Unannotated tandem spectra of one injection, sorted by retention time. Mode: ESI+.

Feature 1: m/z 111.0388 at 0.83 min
99.9463	500
99.0122	599
97.0284	358
88.0260	516
87.0031	999
86.0913	117

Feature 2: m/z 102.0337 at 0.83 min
97.0281	398
88.0212	367
79.0158	999

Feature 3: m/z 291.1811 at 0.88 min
275.2743	61
261.2513	165
242.2129	30
242.1077	256
229.1245	40
181.0771	138
179.0683	172
162.0621	175
161.0615	124
158.0874	195
157.0841	999
144.9861	151
129.9481	219

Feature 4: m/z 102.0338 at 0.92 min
97.0260	359
91.0281	364
88.0223	359
84.9607	234
79.0194	999

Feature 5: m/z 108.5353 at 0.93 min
98.5109	999
97.5187	37
87.2314	101

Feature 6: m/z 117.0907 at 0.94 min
117.0932	999
100.0756	892
76.0367	910

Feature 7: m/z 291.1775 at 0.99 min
280.9232	151
275.2575	172
265.0081	164
257.1448	66
251.0635	80
223.9450	87
196.0586	16
183.0942	164
180.8683	127
179.0681	80
161.0530	138
158.0905	90
157.0830	999
156.0623	201
101.0585	82
97.0990	106

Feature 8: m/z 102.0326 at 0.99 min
88.0242	541
85.0321	841
79.0176	999

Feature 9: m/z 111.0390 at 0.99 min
108.0193	284
99.0164	607
97.0265	492
88.0242	999
87.0087	553
79.0193	415

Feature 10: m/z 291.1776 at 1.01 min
265.0664	154
255.9095	184
241.0077	172
227.0139	157
206.9508	50
179.9845	41
172.0591	190
161.0638	181
158.0881	347
157.0841	999
155.8067	41
155.0211	166

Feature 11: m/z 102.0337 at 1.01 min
97.0285	999
88.0242	630
79.0141	445

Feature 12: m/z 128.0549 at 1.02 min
117.8970	524
117.0480	999
114.0426	982
105.0401	295
89.8861	393

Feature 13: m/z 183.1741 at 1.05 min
177.9765	266
177.1024	255
166.9757	213
165.0418	239
164.0015	345
161.9989	292
160.9631	239
159.9690	999
158.9767	223
156.1438	292
152.0896	255
143.9967	255
142.9646	409
142.9371	244
141.9583	632
137.9613	271
113.9693	786
109.0996	313
97.9666	771
95.0918	361
85.0990	282
83.0819	255

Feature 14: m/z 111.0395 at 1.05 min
99.0123	833
98.0200	923
97.0324	999
88.1138	182
88.0186	288
87.0051	969

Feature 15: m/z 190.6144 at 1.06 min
172.0070	779
167.9776	623
166.9989	791
158.9617	856
155.9805	999
154.9888	726
144.9980	454
143.9920	519
125.9902	688
123.8703	623
116.9664	688
115.0756	623
115.0542	688
111.0446	753
109.0986	532
107.0813	675
86.9976	610

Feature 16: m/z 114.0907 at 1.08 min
114.0925	999
84.9570	216

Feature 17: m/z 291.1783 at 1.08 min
289.1698	132
276.1522	189
275.2646	114
249.1490	94
246.1581	189
234.9782	124
179.0655	139
165.1261	164
161.9204	104
161.8015	57
161.0587	102
158.0880	159
157.1994	45
157.0828	999
139.0375	112
115.9601	142
107.0669	127

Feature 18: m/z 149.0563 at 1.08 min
131.9998	576
130.9631	445
128.0582	695
126.0504	543
114.0393	717
112.9950	597
107.0340	673
105.0403	999

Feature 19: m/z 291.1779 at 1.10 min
275.2552	125
275.1059	151
269.0331	183
268.8570	170
247.0790	161
227.1216	129
222.0628	129
220.0234	177
213.1685	74
211.0058	135
209.1185	167
179.0695	202
162.1253	177
161.0665	202
158.0880	132
157.0837	999
154.1485	206
119.0850	138
105.0543	218

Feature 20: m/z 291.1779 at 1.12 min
275.2654	97
275.1487	113
274.2196	147
253.0488	80
248.0612	89
243.0922	43
235.0604	78
209.0869	67
179.0708	63
175.1104	93
161.0554	93
159.0894	108
159.0593	74
158.0894	115
157.1271	15
157.0827	999
154.0715	113
141.8979	28
139.0187	124
121.9549	147
92.9347	50
91.0774	147

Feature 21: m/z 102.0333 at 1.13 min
100.0318	999
88.0231	914
84.9606	670
79.0163	646

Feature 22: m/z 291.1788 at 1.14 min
279.0837	30
276.2646	53
275.2610	42
272.9209	76
272.0250	65
250.9881	12
250.2265	57
249.1396	16
248.0551	132
246.9760	46
186.9994	60
185.9813	68
179.0671	113
161.1094	53
161.0568	97
158.0851	237
157.8033	44
157.0822	999
118.0395	40
108.0731	68
105.0543	89
96.0850	77

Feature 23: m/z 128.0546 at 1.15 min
125.5527	961
114.0393	999
97.4873	170

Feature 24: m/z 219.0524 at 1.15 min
219.0485	380
209.0668	257
204.0894	199
202.1856	245
201.1864	999
183.1049	321
179.1214	350
179.0922	245
154.0745	438
133.0118	333
115.0073	298
84.0451	310

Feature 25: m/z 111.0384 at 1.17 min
100.9527	106
100.0141	186
99.0093	172
97.0305	367
96.0101	583
88.0233	999
86.9995	212
79.0152	318
77.9995	225

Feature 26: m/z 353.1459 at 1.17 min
351.1706	267
332.1451	305
317.1129	299
309.1206	331
307.1476	477
247.1387	305
238.0711	395
237.0671	922
228.1207	356
220.0561	293
219.0554	999
209.0659	274
201.0479	458
192.0611	344
191.0540	439
173.0412	344
171.0308	261
157.0850	312
147.0304	363
133.0853	363
130.9996	267
115.0074	286

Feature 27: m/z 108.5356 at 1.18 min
105.0198	967
87.0045	999
86.0509	274
86.0066	354

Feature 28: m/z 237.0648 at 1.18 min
219.0556	999
216.0373	336
215.0392	353
214.9226	474
209.0753	508
196.9117	138
174.0521	293
168.1906	353
140.9878	422
95.0879	422

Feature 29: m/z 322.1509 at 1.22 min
322.1489	999
299.1358	278
294.1437	344
293.1728	278
275.1555	404
269.0886	404
264.1060	278
259.0773	232
257.1354	212
252.1074	344
245.1517	457
239.1380	291
232.0860	437
217.1372	291
211.2427	344
210.1433	404
196.0309	404
191.1297	331
140.9641	337
131.9523	344
115.0819	496
99.9226	212

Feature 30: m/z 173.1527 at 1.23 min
173.1509	691
157.1471	678
155.1127	567
131.9272	616
131.1065	370
128.0155	641
114.0902	629
108.0917	838
101.0645	715
101.0185	999
83.9631	616

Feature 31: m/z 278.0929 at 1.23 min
269.0005	676
266.2037	873
241.9406	831
237.0642	788
219.0956	887
219.0515	704
218.1080	479
209.0697	507
199.1636	676
191.0555	802
189.0302	999
171.0358	535

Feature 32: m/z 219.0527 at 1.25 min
209.0754	306
207.0537	403
201.2169	588
201.1827	999
200.7800	362
189.0411	330
177.9287	362
177.0917	443
145.0004	548
144.1255	370
136.9241	250
112.9929	483

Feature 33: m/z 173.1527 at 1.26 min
155.0705	821
151.0200	902
150.0102	693
149.9421	532
127.1128	870
125.9879	838
123.0419	564
116.0051	757
113.9352	999
113.0690	934
89.0587	355

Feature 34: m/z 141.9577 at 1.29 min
141.9570	440
125.0190	533
117.9682	999
88.9517	305
84.9588	245

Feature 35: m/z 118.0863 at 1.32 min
118.1086	209
118.0842	999

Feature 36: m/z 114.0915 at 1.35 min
114.0930	999
101.5247	300
90.0200	225

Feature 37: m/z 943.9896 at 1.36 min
943.9926	999
892.4023	153
816.9982	190
813.0764	146
759.4084	262
654.3765	44
638.9878	372
537.2507	255
460.9426	153
401.1115	357
178.9804	445

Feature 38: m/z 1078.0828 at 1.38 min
1067.9609	98
1057.0032	69
1039.9254	110
1033.6202	85
945.9786	85
927.0218	139
835.1042	113
820.5643	167
814.4993	113
717.0429	63
702.7628	199
680.7454	173
601.9360	186
586.1597	72
538.8597	186
521.9200	95
374.1436	183
159.1947	79
159.0869	98
158.0955	208
157.1969	66
157.0834	999

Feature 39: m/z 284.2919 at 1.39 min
277.9257	562
271.0486	357
268.1891	357
266.1776	580
265.8371	321
265.2573	366
250.7706	268
248.2522	500
242.0549	392
239.1593	490
213.1945	455
186.1574	518
183.2018	410
169.1973	651
155.1448	428
150.1344	312
138.0523	714
131.1064	330
127.1441	259
115.0690	384
99.1133	437
85.1005	999

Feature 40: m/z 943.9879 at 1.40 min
943.9926	999
938.0222	47
897.2782	74
838.1232	49
747.9250	118
743.3759	106
743.3054	111
737.3283	74
737.1501	135
720.4647	84
713.6347	57
711.9999	62
681.1500	47
680.1646	98
605.0861	96
503.1082	84
502.1455	98
401.0555	143
339.0312	123

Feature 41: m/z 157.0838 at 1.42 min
157.0832	999
147.0496	125
132.0734	123
126.0526	35

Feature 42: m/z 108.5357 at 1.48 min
90.9484	563
90.0595	371
87.0024	999

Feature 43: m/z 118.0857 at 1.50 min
118.1778	112
118.0860	999
117.0911	265

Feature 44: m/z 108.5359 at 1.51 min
99.4145	538
98.8325	338
98.6370	354
98.5115	999
95.0064	200
89.5039	599

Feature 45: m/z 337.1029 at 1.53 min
337.1033	999
316.1474	226
314.1440	641
313.1454	217
309.1447	250
294.1641	311
293.1216	165
292.1270	269
291.1270	297
290.1273	207
281.1699	269
278.0219	264
275.1488	250
273.1179	254
271.1208	193
271.0913	193
263.0215	146
254.0872	198
237.0642	165
221.2459	146
214.8116	217
169.9922	259

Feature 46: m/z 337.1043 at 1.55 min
337.1055	999
316.1361	370
315.1385	292
314.1425	370
313.1739	260
311.1402	246
309.1371	260
307.1345	253
295.1502	234
293.1352	285
291.1372	227
285.1709	318
277.1507	324
275.1108	227
271.0995	350
256.1670	383
255.0959	260
205.0646	298
189.0164	260
151.1030	311
120.9908	298
113.9692	311

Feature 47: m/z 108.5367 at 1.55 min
100.5116	330
98.5110	999

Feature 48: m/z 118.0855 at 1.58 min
118.1410	54
118.0847	999
117.9552	132
117.1233	93
117.0738	99
117.0588	204
116.9641	33

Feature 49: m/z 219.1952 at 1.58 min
219.1922	871
202.1815	605
201.1854	999
201.0336	284
197.0146	477
194.9412	266
180.0191	321
178.0003	614
165.1260	495
159.9733	422
140.0355	532
131.9774	339
128.0041	339
103.0750	394
99.0817	486
97.1009	376
89.0568	513

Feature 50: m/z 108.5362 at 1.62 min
98.5797	86
98.5131	999
90.9458	386
89.5076	410
87.0014	368
74.9915	37

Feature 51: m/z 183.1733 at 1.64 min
179.9843	346
177.9749	293
165.1566	406
159.9682	926
143.9592	346
143.1390	413
142.9559	280
141.9807	386
141.9588	999
140.0401	366
131.9714	426
130.9698	326
125.0301	306
113.9606	719
97.9703	386
95.0819	739

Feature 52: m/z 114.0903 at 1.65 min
114.0918	999

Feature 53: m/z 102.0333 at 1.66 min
100.0298	734
97.0284	999
88.0235	905
79.0176	952

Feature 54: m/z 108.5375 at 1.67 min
98.8384	152
98.5124	999
97.5155	333
77.9959	226

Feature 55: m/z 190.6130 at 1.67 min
183.1884	173
183.1695	430
179.9897	402
173.1481	264
170.0284	166
167.9950	437
167.9740	999
167.8501	326
154.9873	347
149.9663	215
149.0960	257
125.9843	416
116.9674	340
97.9903	368
84.9606	486
80.9448	90

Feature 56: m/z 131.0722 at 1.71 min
121.0324	926
114.1008	896
109.0383	999

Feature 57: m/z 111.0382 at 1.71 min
100.0278	582
99.0079	784
96.0089	734
87.9701	898
87.0031	683
79.0918	291
79.0193	999
77.9977	696

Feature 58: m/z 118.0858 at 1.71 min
118.0843	999
113.9670	235
100.9965	202
100.9486	244

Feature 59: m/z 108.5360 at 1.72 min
99.1866	114
98.5106	999
97.5147	307
89.5095	300
86.8734	585
86.5032	542

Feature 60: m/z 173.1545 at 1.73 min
173.1524	968
155.9730	676
155.1449	522
155.1275	861
155.1102	768
154.9641	738
149.9470	999
123.0387	984
114.0902	968
103.0710	815
97.0990	830
75.0415	738

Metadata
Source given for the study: Homo sapiens
Mass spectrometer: maXis
Study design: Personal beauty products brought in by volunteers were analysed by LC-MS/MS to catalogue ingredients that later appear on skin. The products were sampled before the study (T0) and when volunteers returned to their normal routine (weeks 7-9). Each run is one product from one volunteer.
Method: UPLC-Q-TOF maXis positive mode
Material: personal beauty product
Title: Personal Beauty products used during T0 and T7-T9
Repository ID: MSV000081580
